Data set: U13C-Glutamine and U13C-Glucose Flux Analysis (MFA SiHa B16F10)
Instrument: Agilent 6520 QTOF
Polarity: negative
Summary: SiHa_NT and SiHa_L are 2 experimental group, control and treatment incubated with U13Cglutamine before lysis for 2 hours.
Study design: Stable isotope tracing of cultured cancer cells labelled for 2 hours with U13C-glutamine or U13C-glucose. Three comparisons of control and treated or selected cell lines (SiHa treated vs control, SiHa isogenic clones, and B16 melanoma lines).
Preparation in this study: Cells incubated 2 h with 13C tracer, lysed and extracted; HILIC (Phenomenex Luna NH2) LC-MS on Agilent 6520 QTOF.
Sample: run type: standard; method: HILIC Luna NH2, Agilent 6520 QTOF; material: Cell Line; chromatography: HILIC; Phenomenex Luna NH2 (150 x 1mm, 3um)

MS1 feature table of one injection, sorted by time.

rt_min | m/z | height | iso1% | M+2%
13.03 | 425.289 | 1.4e3 | - | -
13.03 | 339.126 | 1.4e3 | - | -
13.03 | 433.295 | 1.3e3 | - | -
13.03 | 450.314 | 1.2e3 | - | -
13.05 | 235.923 | 1.3e3 | - | -
13.05 | 539.322 | 1.1e3 | - | -
13.05 | 307.190 | 1.0e3 | - | -
13.05 | 314.983 | 9.8e2 | - | -
13.05 | 553.789 | 9.7e2 | 57 | -
13.07 | 339.886 | 1.2e3 | - | -
13.07 | 334.851 | 9.5e2 | - | -
13.07 | 353.022 | 9.4e2 | - | -
13.08 | 313.901 | 1.3e3 | - | -
13.08 | 515.334 | 1.1e3 | - | -
13.08 | 470.265 | 9.9e2 | - | -
13.10 | 130.967 | 1.8e3 | - | -
13.10 | 130.989 | 1.2e3 | - | -
13.10 | 496.284 | 1.2e3 | - | -
13.10 | 629.752 | 1.1e3 | - | -
13.10 | 482.958 | 1.0e3 | - | -
13.12 | 391.967 | 1.7e3 | - | -
13.12 | 411.230 | 1.3e3 | - | -
13.13 | 373.867 | 2.2e3 | - | -
13.13 | 454.270 | 2.2e3 | - | -
13.13 | 536.808 | 1.6e3 | - | -
13.13 | 297.156 | 1.5e3 | - | -
13.13 | 313.906 | 1.4e3 | - | -
13.13 | 368.186 | 1.2e3 | - | -
13.13 | 484.294 | 1.0e3 | - | -
13.15 | 629.744 | 1.4e3 | - | -
13.15 | 392.966 | 1.3e3 | - | -
13.15 | 455.263 | 1.1e3 | - | -
13.15 | 547.222 | 9.9e2 | - | -
13.15 | 256.869 | 9.4e2 | - | -
13.17 | 521.312 | 1.1e3 | - | -
13.17 | 481.281 | 9.8e2 | - | -
13.18 | 255.232 | 1.2e3 | - | -
13.18 | 314.987 | 1.1e3 | - | -
13.20 | 311.171 | 1.7e3 | - | -
13.20 | 227.896 | 9.6e2 | - | -
13.22 | 485.258 | 2.0e3 | - | -
13.22 | 335.064 | 1.1e3 | - | -
13.23 | 449.291 | 1.6e3 | - | -
13.23 | 280.984 | 1.1e3 | - | -
13.23 | 509.811 | 1.0e3 | - | -
13.23 | 538.325 | 9.4e2 | - | -
13.25 | 395.876 | 1.7e3 | - | -
13.25 | 408.281 | 1.5e3 | - | -
13.25 | 247.041 | 1.1e3 | - | -
13.25 | 311.998 | 9.7e2 | - | -
13.25 | 307.189 | 9.3e2 | - | -
13.27 | 546.227 | 1.6e3 | - | -
13.27 | 806.991 | 1.5e3 | - | -
13.27 | 450.315 | 1.4e3 | - | -
13.27 | 392.964 | 1.3e3 | - | -
13.28 | 499.306 | 2.1e3 | - | -
13.28 | 187.041 | 1.2e3 | - | -
13.28 | 515.329 | 1.1e3 | - | -
13.28 | 537.312 | 9.7e2 | - | -
13.30 | 540.350 | 2.1e3 | 47 | -
13.30 | 339.122 | 1.3e3 | - | -
13.32 | 523.321 | 1.4e3 | - | -
13.32 | 493.317 | 1.1e3 | - | -
13.33 | 547.230 | 9.7e2 | - | -
13.33 | 672.744 | 9.7e2 | - | -
13.35 | 311.166 | 2.0e3 | - | -
13.35 | 430.963 | 1.5e3 | - | -
13.35 | 425.289 | 1.5e3 | - | -
13.35 | 525.313 | 1.2e3 | - | -
13.35 | 512.300 | 1.0e3 | - | -
13.35 | 537.304 | 1.0e3 | 59 | -
13.35 | 670.704 | 9.5e2 | 51 | -
13.35 | 257.943 | 9.5e2 | - | -
13.37 | 487.290 | 2.1e3 | - | -
13.37 | 331.854 | 1.2e3 | - | -
13.37 | 311.060 | 1.0e3 | - | -
13.40 | 372.947 | 2.0e3 | - | -
13.40 | 398.861 | 2.0e3 | - | -
13.40 | 156.946 | 1.3e3 | - | -
13.40 | 334.848 | 9.7e2 | - | -
13.42 | 553.789 | 9.4e2 | - | -
13.42 | 486.266 | 9.3e2 | - | -
13.42 | 243.891 | 9.3e2 | - | -
13.43 | 325.178 | 2.2e3 | - | -
13.43 | 325.019 | 1.1e3 | - | -
13.43 | 496.285 | 1.1e3 | - | -
13.45 | 441.802 | 1.8e3 | - | -
13.45 | 339.191 | 1.5e3 | - | -
13.45 | 337.202 | 1.1e3 | - | -
13.47 | 552.783 | 2.4e3 | - | -
13.47 | 311.171 | 1.9e3 | - | -
13.47 | 130.972 | 1.5e3 | - | -
13.47 | 997.024 | 1.1e3 | - | -
13.48 | 493.309 | 1.2e3 | - | -
13.48 | 380.979 | 1.1e3 | - | -
13.48 | 268.090 | 9.9e2 | - | -
13.50 | 630.752 | 1.6e3 | - | -
13.50 | 546.232 | 1.6e3 | - | -
13.52 | 325.183 | 2.5e3 | - | -
13.52 | 368.186 | 1.2e3 | - | -
13.52 | 496.291 | 1.2e3 | - | -
13.53 | 501.772 | 1.2e3 | - | -
13.55 | 515.335 | 1.2e3 | - | -
13.55 | 450.319 | 1.2e3 | - | -
13.55 | 247.043 | 9.6e2 | - | -
13.57 | 314.984 | 1.1e3 | - | -
13.58 | 338.897 | 2.5e3 | - | -
13.58 | 571.248 | 1.7e3 | - | -
13.58 | 495.295 | 1.4e3 | - | -
13.58 | 649.224 | 1.2e3 | - | -
13.58 | 458.834 | 9.4e2 | - | -
13.60 | 623.209 | 1.8e3 | - | -
13.60 | 629.750 | 1.3e3 | - | -
13.60 | 683.174 | 1.2e3 | - | -
13.60 | 539.321 | 1.1e3 | - | -
13.60 | 211.067 | 9.8e2 | - | -
13.62 | 321.208 | 1.0e3 | - | -
13.63 | 265.295 | 1.1e3 | - | -
13.63 | 235.921 | 1.0e3 | - | -
13.65 | 395.872 | 2.1e3 | - | -
13.65 | 450.929 | 1.9e3 | - | -
13.65 | 623.202 | 1.8e3 | - | -
13.65 | 311.168 | 1.7e3 | - | -
13.65 | 408.283 | 1.6e3 | - | -
13.65 | 524.225 | 1.1e3 | - | -
13.67 | 297.154 | 1.4e3 | - | -
13.67 | 423.274 | 1.2e3 | - | -
13.67 | 415.825 | 1.1e3 | - | -
13.67 | 335.062 | 1.0e3 | - | -
13.68 | 425.278 | 1.2e3 | - | -
13.70 | 316.928 | 2.2e3 | - | -
13.70 | 581.370 | 1.4e3 | - | -
13.70 | 130.967 | 1.3e3 | - | -
13.70 | 380.974 | 1.1e3 | - | -
13.70 | 430.972 | 1.1e3 | - | -
13.72 | 288.911 | 2.3e3 | - | -
13.72 | 456.834 | 2.3e3 | - | -
13.72 | 571.235 | 1.8e3 | - | -
13.72 | 518.094 | 1.2e3 | - | -
13.72 | 283.265 | 1.1e3 | - | -
13.72 | 311.058 | 9.5e2 | - | -
13.73 | 271.886 | 1.9e3 | - | -
13.73 | 521.307 | 1.4e3 | - | -
13.73 | 339.885 | 1.3e3 | - | -
13.73 | 279.163 | 1.2e3 | - | -
13.75 | 552.792 | 2.3e3 | - | -
13.75 | 325.180 | 2.0e3 | - | -
13.75 | 499.310 | 1.8e3 | - | -
13.75 | 537.309 | 9.5e2 | - | -
13.77 | 496.284 | 1.4e3 | - | -
13.77 | 525.317 | 1.2e3 | - | -
13.78 | 342.170 | 1.4e3 | - | -
13.78 | 596.776 | 1.2e3 | - | -
13.78 | 455.267 | 1.0e3 | - | -
13.78 | 617.352 | 9.4e2 | - | -
13.80 | 533.813 | 1.3e3 | - | -
13.80 | 494.966 | 1.2e3 | - | -
13.80 | 321.205 | 9.8e2 | - | -
13.80 | 442.861 | 9.8e2 | - | -
13.82 | 377.275 | 1.1e3 | - | -
13.83 | 334.845 | 1.3e3 | - | -
13.85 | 296.887 | 1.3e3 | - | -
13.85 | 339.124 | 1.2e3 | - | -
13.85 | 997.015 | 1.1e3 | - | -
13.85 | 303.856 | 9.5e2 | - | -
13.87 | 552.784 | 2.3e3 | - | -
13.87 | 208.935 | 1.9e3 | - | -
13.87 | 331.851 | 1.0e3 | - | -
13.87 | 309.177 | 9.7e2 | - | -
13.88 | 433.831 | 1.1e3 | - | -
13.88 | 323.866 | 1.1e3 | - | -
13.88 | 318.898 | 9.7e2 | - | -
13.90 | 683.168 | 1.2e3 | 55 | -
13.90 | 278.931 | 1.1e3 | - | -
13.92 | 470.267 | 9.6e2 | - | -
13.93 | 536.806 | 2.1e3 | - | -
13.93 | 546.224 | 1.3e3 | - | -
13.95 | 288.909 | 2.4e3 | - | -
13.97 | 475.840 | 2.2e3 | - | -
13.97 | 313.902 | 1.5e3 | - | -
13.97 | 130.968 | 1.4e3 | - | -
13.97 | 468.251 | 1.0e3 | - | -
13.97 | 493.299 | 9.8e2 | - | -
13.98 | 325.175 | 1.8e3 | - | -
13.98 | 485.263 | 1.8e3 | - | -
13.98 | 429.244 | 1.1e3 | - | -
13.98 | 484.296 | 1.0e3 | - | -
14.00 | 483.301 | 2.0e3 | - | -
14.02 | 422.992 | 1.3e3 | - | -
14.02 | 368.183 | 1.2e3 | - | -
14.02 | 187.041 | 1.2e3 | - | -
14.02 | 539.314 | 1.2e3 | - | -
14.02 | 285.049 | 1.1e3 | - | -
14.02 | 541.338 | 9.5e2 | - | -
14.05 | 404.982 | 1.8e3 | - | -
14.05 | 196.993 | 1.3e3 | - | -
14.05 | 285.045 | 1.2e3 | - | -
14.05 | 334.850 | 9.5e2 | - | -
14.05 | 672.750 | 9.4e2 | - | -
14.08 | 433.834 | 1.1e3 | - | -
